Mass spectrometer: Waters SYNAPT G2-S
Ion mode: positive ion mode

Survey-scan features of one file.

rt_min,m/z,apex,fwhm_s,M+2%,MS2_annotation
4.56,445.142,1.1e4,12,-,
4.56,253.142,9.0e3,24,-,
4.56,149.133,8.5e3,17,-,
4.56,223.073,7.3e3,25,-,
4.70,450.175,1.6e4,17,-,
4.70,235.133,4.4e3,25,-,
4.70,354.227,4.4e3,28,-,
4.76,369.151,1.1e6,15,-,
4.76,311.148,6.8e4,20,-,C16H23O6+
4.76,385.123,3.5e4,23,-,
4.76,193.062,3.1e4,15,-,
4.76,135.117,2.3e4,15,-,
4.76,391.133,2.2e4,15,-,
4.76,265.143,2.1e4,15,-,
4.76,193.121,1.9e4,15,-,
4.76,107.086,1.6e4,15,-,
4.76,153.128,1.5e4,15,-,
4.76,247.133,1.5e4,15,-,
4.76,286.201,1.3e4,15,-,
4.76,184.057,1.2e4,20,-,
4.76,283.153,1.1e4,20,-,
4.76,291.120,1.1e4,15,-,
4.76,400.080,1.0e4,23,-,
4.76,431.123,8.2e3,20,-,
4.76,329.159,6.6e3,23,-,
4.76,231.138,5.4e3,15,-,
4.76,281.077,5.2e3,20,-,
4.76,172.976,4.1e3,15,-,
4.76,105.070,4.0e3,15,-,
4.76,310.086,4.0e3,28,-,
4.84,328.212,1.9e4,16,-,
4.84,333.131,6.3e3,25,-,
4.84,279.121,4.4e3,37,-,
4.89,121.065,1.2e4,16,-,
4.97,373.146,6.5e3,25,-,
5.03,330.227,1.4e5,13,-,
5.03,452.191,1.2e4,15,-,C22H30NO9+
5.03,413.141,1.1e4,13,-,
5.03,165.091,6.1e3,25,-,
5.03,305.185,5.1e3,73,-,
5.03,457.203,4.2e3,28,-,
5.11,267.120,1.1e5,15,-,
5.11,180.102,1.4e4,12,-,
5.11,209.117,1.1e4,15,-,
5.11,501.100,1.1e4,28,-,
5.11,449.177,7.6e3,16,-,
5.11,289.103,4.8e3,20,-,
5.11,191.107,4.1e3,15,-,
5.17,303.086,4.1e4,16,-,
5.30,450.175,5.0e3,20,-,C22H28NO9+
5.36,286.201,3.7e6,16,-,
5.36,227.128,1.2e5,23,-,
5.36,308.183,2.0e4,16,-,
5.36,249.110,2.0e4,20,-,
5.36,407.164,1.0e4,12,-,
5.36,429.171,4.5e3,16,-,
5.36,125.097,4.3e3,16,-,
5.44,235.170,4.3e3,23,-,
5.50,330.227,3.1e4,12,-,
5.50,363.104,5.4e3,15,-,
5.50,407.130,4.2e3,28,-,
5.58,463.156,1.4e5,15,-,C21H28NaO10+
5.58,151.076,4.6e4,15,-,
5.58,247.133,1.7e4,20,-,
5.58,497.141,1.2e4,15,-,
5.58,281.117,9.3e3,15,-,
5.58,265.143,8.3e3,32,-,
5.58,180.102,8.2e3,20,-,
5.58,485.138,4.5e3,12,-,
5.58,123.081,4.1e3,15,-,
5.58,115.055,4.1e3,15,-,
5.64,455.181,6.0e3,17,-,
5.70,409.146,9.7e3,15,-,
5.70,425.140,4.1e3,32,-,
5.77,328.211,2.3e4,17,-,
5.77,452.189,1.3e4,24,-,
5.77,371.167,1.2e4,29,-,
5.83,286.201,4.8e4,13,-,
5.83,486.233,2.4e4,17,-,
5.83,125.097,8.9e3,17,-,
5.83,311.146,7.3e3,20,-,
5.83,130.050,3.8e3,22,-,
5.91,369.151,2.8e4,20,-,
5.91,409.181,3.9e3,20,-,
5.97,450.175,7.6e4,21,-,C22H28NO9+
5.97,295.206,3.3e4,21,-,
5.97,298.201,2.3e4,17,-,
5.97,469.203,2.2e4,24,-,
5.97,341.121,1.4e4,17,-,
5.97,283.205,1.0e4,25,-,
5.97,411.199,5.1e3,37,-,
5.97,467.188,3.8e3,17,-,
6.06,278.175,1.1e6,16,-,
6.06,454.206,3.9e5,16,-,C22H32NO9+
6.06,330.227,3.5e5,21,7,
6.06,476.188,1.6e5,24,-,
6.06,288.217,9.8e4,17,-,
6.06,372.237,2.1e4,12,-,
6.06,165.091,2.0e4,16,-,
6.06,151.076,8.5e3,29,-,
6.06,356.242,8.3e3,21,-,
6.06,229.143,7.2e3,21,-,
6.06,435.162,4.3e3,24,-,
6.06,431.186,4.1e3,24,-,
6.06,247.133,3.9e3,21,-,
6.12,253.143,4.2e4,17,-,
6.12,314.221,3.9e4,25,-,
6.12,455.187,1.7e4,17,-,
6.12,501.229,1.4e4,29,-,
6.12,478.170,1.4e4,25,-,
6.12,334.199,1.1e4,21,-,
6.12,275.125,1.1e4,21,-,
6.12,123.117,1.0e4,17,-,
6.12,401.177,6.5e3,17,-,
6.12,322.200,6.0e3,38,-,
6.12,427.156,3.9e3,24,-,
6.18,464.191,2.1e6,12,-,C23H30NO9+
6.18,288.159,1.8e5,12,-,
6.18,565.260,1.1e5,24,-,
6.18,486.172,5.8e4,29,-,
6.18,313.216,4.3e4,24,-,
6.18,271.205,3.1e4,24,-,
6.18,203.070,2.9e4,21,-,
6.18,507.258,2.4e4,24,-,
6.18,145.065,2.3e4,16,-,
6.18,349.236,1.9e4,21,-,
6.18,308.185,1.8e4,21,-,
6.18,489.247,1.7e4,25,-,
6.18,525.268,1.5e4,29,-,
6.18,247.094,1.3e4,29,-,
6.18,131.086,1.2e4,24,-,
6.18,115.055,1.1e4,16,-,
6.18,207.102,7.7e3,24,-,
6.18,478.264,7.4e3,26,-,
6.18,161.096,6.5e3,16,-,
6.18,105.070,6.4e3,37,-,
6.18,385.146,5.1e3,38,-,
6.18,377.194,4.2e3,41,-,
6.18,147.080,4.2e3,45,-,
6.18,163.076,3.9e3,21,-,
6.18,128.062,3.9e3,41,-,
6.18,117.070,3.7e3,33,-,
6.26,475.246,4.7e5,24,-,
6.26,300.217,4.6e5,21,2,
6.26,457.203,2.1e5,13,-,
6.26,274.143,2.3e4,37,-,
6.26,223.169,2.3e4,17,-,
6.26,455.224,1.3e4,21,-,
6.26,205.159,1.3e4,21,-,
6.26,399.200,8.0e3,17,-,
6.26,187.148,6.7e3,17,-,
6.26,479.185,6.6e3,12,-,
6.26,151.112,5.5e3,29,-,
6.26,297.221,4.8e3,50,-,
6.32,563.245,1.4e5,13,-,C27H40NaO11+
6.32,347.221,1.4e5,26,-,
6.32,411.162,5.2e4,13,-,
6.32,490.263,5.0e4,12,-,
6.32,235.131,1.3e4,17,-,
6.32,269.190,1.3e4,26,-,
6.32,281.136,1.0e4,29,-,
6.32,299.200,8.5e3,26,-,
6.32,354.227,8.5e3,22,-,
6.32,301.182,8.1e3,21,-,
6.32,217.032,8.0e3,17,-,
6.32,409.147,7.8e3,22,-,
6.32,333.242,7.3e3,24,-,
6.32,398.253,7.2e3,22,-,
6.32,195.138,6.4e3,17,-,
6.32,297.167,6.1e3,29,-,
6.32,133.102,5.5e3,55,-,
6.32,159.117,4.5e3,79,-,
6.32,276.160,4.4e3,33,-,
6.32,283.171,4.0e3,29,-,
6.32,177.128,3.9e3,17,-,
6.40,310.201,4.7e6,21,-,
6.40,251.128,1.2e5,24,-,
6.40,358.258,6.7e4,12,-,
6.40,365.120,4.9e4,17,-,
6.40,412.283,3.1e4,26,-,
6.40,121.102,2.8e4,26,-,
6.40,149.096,2.1e4,26,-,
6.40,253.195,1.8e4,43,-,
6.40,505.239,1.1e4,21,-,
6.40,273.111,1.0e4,33,-,
6.40,167.107,7.5e3,21,-,
6.40,189.090,6.3e3,33,-,
6.40,337.252,5.6e3,33,-,
6.40,165.091,5.5e3,21,-,
6.40,285.184,4.2e3,13,-,
6.46,201.055,1.4e4,17,-,
6.46,181.122,5.8e3,34,-,
6.46,123.117,5.1e3,33,-,
6.46,499.247,5.1e3,29,-,
6.54,336.217,7.7e4,21,-,
6.54,511.282,7.0e4,24,-,
6.54,367.136,6.5e4,16,-,
6.54,413.177,5.0e4,16,-,
6.54,287.200,4.8e4,21,-,
6.54,344.243,4.5e4,34,-,
6.54,435.198,3.6e4,16,-,
6.54,400.269,2.2e4,12,-,
6.54,199.021,2.1e4,26,-,
6.54,201.164,1.7e4,16,-,
6.54,293.136,1.4e4,16,-,
6.54,549.266,1.2e4,26,-,
6.54,237.147,1.2e4,16,-,
6.54,351.140,9.7e3,16,-,
6.54,389.120,9.6e3,26,-,
6.54,453.172,8.6e3,16,-,
6.54,219.174,8.6e3,24,-,
6.54,427.194,6.9e3,16,-,
6.54,145.102,6.3e3,38,-,
6.54,437.177,5.9e3,33,-,
6.54,191.106,5.8e3,38,-,
6.54,233.116,4.4e3,38,-,
6.54,509.272,4.2e3,29,-,
6.54,263.163,3.8e3,33,-,
6.60,153.128,9.8e4,29,-,
6.60,135.117,5.6e4,17,-,
6.60,302.175,2.5e4,29,-,
6.60,439.193,1.4e4,21,-,
6.60,529.260,1.1e4,21,-,
6.60,177.091,1.0e4,17,-,
6.60,465.247,1.0e4,29,-,
6.60,107.086,9.8e3,17,-,
6.60,300.158,8.9e3,26,-,
6.60,109.102,5.6e3,21,-,
6.66,313.220,1.3e5,16,-,
6.66,253.143,2.8e4,24,-,
6.66,451.193,2.5e4,21,-,
6.66,465.172,1.6e4,12,-,
6.66,353.156,9.1e3,12,-,
6.66,231.138,4.5e3,24,-,
6.66,511.249,4.4e3,21,-,
6.75,314.232,9.0e5,13,-,
6.75,356.242,1.1e5,12,-,
6.75,513.298,1.0e5,34,-,
6.75,295.151,1.8e4,17,-,
6.75,204.086,1.2e4,17,-,
6.75,279.158,1.1e4,17,-,
6.75,355.262,9.9e3,21,-,
6.75,426.264,7.4e3,29,-,
6.75,326.232,5.7e3,17,-,
6.75,483.218,5.2e3,36,-,
6.75,215.105,4.4e3,21,-,
6.75,151.076,4.3e3,17,-,
6.75,353.193,4.1e3,29,-,
6.81,255.159,2.9e4,17,-,
6.81,342.173,2.7e4,24,-,
6.81,453.208,1.6e4,17,-,
6.81,149.096,1.1e4,13,-,
6.81,589.297,9.9e3,17,-,
6.81,237.185,5.3e3,43,-,
6.81,277.141,5.2e3,17,-,
6.81,118.066,4.2e3,62,-,
6.89,358.258,1.4e6,17,-,
6.89,257.157,1.0e5,24,-,
6.89,237.148,5.3e4,17,-,
6.89,274.183,4.2e4,21,-,
6.89,169.104,3.6e4,17,-,
6.89,357.278,3.2e4,17,-,
6.89,591.312,2.5e4,21,-,
6.89,321.167,1.1e4,17,-,
6.89,485.234,1.1e4,17,51,
6.89,183.119,7.8e3,33,-,
6.89,509.233,6.5e3,25,-,
6.89,535.213,6.5e3,12,-,
6.89,519.218,6.1e3,32,-,
6.89,384.274,5.3e3,25,-,
6.89,319.189,4.8e3,17,-,
6.89,339.267,3.9e3,21,-,
6.95,415.193,3.0e4,12,-,
6.95,414.299,2.7e4,12,-,
6.95,179.143,2.5e4,17,-,
6.95,317.250,2.3e4,21,-,
6.95,161.133,2.3e4,13,-,
6.95,137.133,2.2e4,13,-,
6.95,535.286,1.7e4,21,-,
6.95,412.283,1.3e4,17,-,
6.95,430.294,9.0e3,17,-,
6.95,119.086,5.9e3,41,-,
6.95,432.310,3.8e3,12,-,
7.03,553.293,3.9e5,12,-,
7.03,209.117,2.1e5,24,-,C12H17O3+
7.03,328.248,9.7e4,16,-,
7.03,441.208,5.0e4,16,-,
7.03,255.210,3.6e4,12,-,
7.03,369.151,1.7e4,16,-,
7.03,251.127,1.6e4,21,-,
7.03,273.221,8.3e3,12,-,
7.03,399.324,8.3e3,20,-,
7.03,265.178,6.4e3,16,-,
7.03,189.164,6.2e3,16,-,
7.03,261.109,5.8e3,25,-,
7.03,649.354,4.8e3,20,-,
7.03,207.174,4.4e3,24,-,
7.03,215.179,3.8e3,20,-,
7.09,340.247,4.6e4,17,-,
7.09,393.151,2.0e4,12,-,
7.09,413.177,1.8e4,12,-,
7.09,479.224,1.3e4,17,-,
7.09,300.159,6.4e3,24,-,
7.09,609.360,5.1e3,17,-,
7.09,567.276,4.2e3,20,-,
7.15,533.270,1.5e4,37,-,
7.15,163.148,1.0e4,16,-,
7.15,330.263,8.4e3,16,-,
7.15,631.343,5.0e3,12,-,
7.23,555.308,4.8e5,25,-,
7.23,513.266,3.1e4,17,-,
7.23,279.231,7.6e3,17,-,
7.23,443.222,4.6e3,37,-,
7.23,437.252,4.6e3,20,-,
7.29,448.304,5.1e4,13,-,C26H42NO5+
7.29,470.286,2.5e4,24,-,C26H41NNaO5+
7.29,437.213,2.1e4,33,-,
7.29,342.263,1.8e4,17,-,
7.29,355.263,5.5e3,21,-,
7.29,257.226,5.0e3,20,-,
7.29,523.285,4.4e3,17,-,
7.37,430.294,7.3e3,12,-,
7.37,357.278,6.4e3,17,-,
7.43,465.209,1.1e4,17,-,
7.43,412.284,6.5e3,20,-,
7.43,485.267,6.0e3,20,-,
7.43,249.185,5.2e3,20,-,
7.43,203.179,4.8e3,32,-,
7.51,368.279,2.6e4,15,-,
7.51,416.315,1.2e4,17,-,
7.56,405.224,4.6e3,20,-,
7.56,237.148,4.3e3,33,-,
7.62,449.250,1.1e4,12,-,
7.62,493.275,9.0e3,15,7,
7.62,537.301,5.8e3,15,-,
7.62,463.231,5.2e3,32,-,
7.90,259.167,3.8e3,16,-,
8.09,139.988,5.0e3,125,-,
8.22,359.240,1.2e4,16,-,
8.22,332.331,4.8e3,24,-,
8.63,365.135,6.1e4,13,-,
8.63,360.362,4.9e3,16,-,
8.69,395.240,5.8e3,21,-,
8.77,566.330,1.5e4,17,-,
8.77,335.125,1.3e4,13,-,
8.77,556.979,8.2e3,17,-,
8.77,351.099,7.0e3,21,-,
8.83,683.405,2.4e4,17,-,
8.83,691.392,1.1e4,20,-,
8.83,757.430,6.4e3,20,-,
8.83,521.968,5.9e3,13,-,
8.83,639.377,5.7e3,20,-,
8.83,658.914,4.6e3,12,-,
8.91,573.341,3.4e4,15,-,
8.91,595.352,2.4e4,12,-,
8.91,581.330,1.5e4,15,-,
8.91,617.367,1.4e4,20,-,
8.91,529.315,1.3e4,15,-,
8.91,537.302,5.8e3,12,-,
8.91,614.889,5.2e3,15,-,
8.91,625.353,5.0e3,17,-,
8.91,647.364,3.9e3,15,-,
8.97,485.289,3.4e4,20,-,
9.03,771.484,6.4e4,15,-,
9.03,683.432,4.1e4,20,-,
9.03,815.510,2.3e4,15,-,
9.03,766.530,1.4e4,15,-,
9.03,639.406,8.6e3,12,-,
9.03,810.553,5.0e3,12,-,
9.03,745.431,3.7e3,12,-,
9.11,507.327,2.6e4,17,-,
9.11,551.354,2.0e4,17,-,
9.11,596.382,4.6e3,17,-,
9.11,611.352,4.0e3,20,-,
9.11,313.213,3.9e3,25,-,
9.39,341.265,6.2e4,15,-,
9.39,297.239,5.6e4,12,-,
9.39,385.292,4.7e4,15,-,
9.39,429.318,3.6e4,15,-,
9.39,473.343,9.1e3,15,-,
9.39,357.239,4.2e3,20,-,
9.50,144.102,8.3e3,105,-,
9.58,311.255,4.9e4,17,-,
9.58,355.281,1.6e4,17,-,
9.64,337.235,2.5e4,17,-,
9.72,170.097,6.7e3,245,-,C12H12N+
9.92,325.271,1.0e4,17,-,
9.98,550.627,2.4e4,15,-,
9.98,413.323,1.2e4,24,-,
9.98,369.297,9.5e3,15,-,
9.98,457.349,8.4e3,24,-,
10.33,383.314,3.8e3,15,-,
10.45,173.079,7.1e3,249,-,
10.72,393.296,2.5e4,16,-,
10.72,413.265,9.9e3,16,-,
10.72,429.239,6.3e3,16,-,
10.72,215.125,3.8e3,237,-,
10.99,338.341,6.1e3,20,-,
11.19,441.297,4.3e3,25,-,
11.32,229.141,4.9e3,245,-,
